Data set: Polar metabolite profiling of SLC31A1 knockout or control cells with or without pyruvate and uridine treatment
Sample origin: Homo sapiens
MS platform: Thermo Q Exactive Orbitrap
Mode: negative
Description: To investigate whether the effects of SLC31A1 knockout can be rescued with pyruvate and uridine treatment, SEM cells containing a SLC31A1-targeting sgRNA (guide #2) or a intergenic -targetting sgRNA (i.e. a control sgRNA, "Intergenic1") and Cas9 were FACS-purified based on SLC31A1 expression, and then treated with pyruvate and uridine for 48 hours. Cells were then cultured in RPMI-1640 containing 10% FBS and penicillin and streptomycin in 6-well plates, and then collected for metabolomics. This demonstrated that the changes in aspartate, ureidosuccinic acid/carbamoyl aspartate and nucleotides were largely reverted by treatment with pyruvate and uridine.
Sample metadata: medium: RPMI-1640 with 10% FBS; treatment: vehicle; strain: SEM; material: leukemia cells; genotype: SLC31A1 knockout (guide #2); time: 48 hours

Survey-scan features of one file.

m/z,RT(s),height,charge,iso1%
173.958,989,7.7e4,-,-
117.019,990,4.3e5,1,6
99.009,992,4.6e5,-,-
99.009,996,4.1e5,-,-
232.925,996,1.3e5,-,-
111.009,998,4.8e5,-,-
111.009,1004,4.9e5,-,-
99.009,1004,4.5e5,-,-
119.035,1006,8.5e4,-,-
99.009,1012,4.5e5,1,5
119.035,1013,9.3e4,-,-
314.886,1015,9.5e4,-,-
111.009,1017,5.4e5,-,-
117.019,1017,4.2e5,-,-
112.988,1021,1.5e5,-,-
105.019,1023,6.3e5,-,-
99.009,1023,4.5e5,-,-
91.022,1023,2.9e5,-,-
112.988,1027,1.6e5,-,-
172.970,1027,1.1e5,-,-
117.019,1035,4.5e5,-,-
99.009,1035,4.5e5,-,-
111.009,1037,5.2e5,-,-
365.993,1037,1.7e5,-,-
89.024,1041,6.1e5,-,-
180.958,1041,1.0e5,-,-
254.919,1041,9.9e4,-,-
154.960,1041,9.2e4,-,-
91.022,1043,2.9e5,1,4
119.035,1043,9.3e4,-,-
204.913,1043,8.0e4,-,-
244.906,1045,1.1e5,-,-
246.930,1045,8.2e4,1,15
94.993,1046,2.5e5,-,-
350.871,1046,9.1e4,-,-
121.030,1049,2.7e5,-,-
105.019,1051,6.5e5,-,-
86.025,1051,9.3e4,-,-
135.030,1052,1.1e6,-,-
145.984,1052,3.0e5,-,-
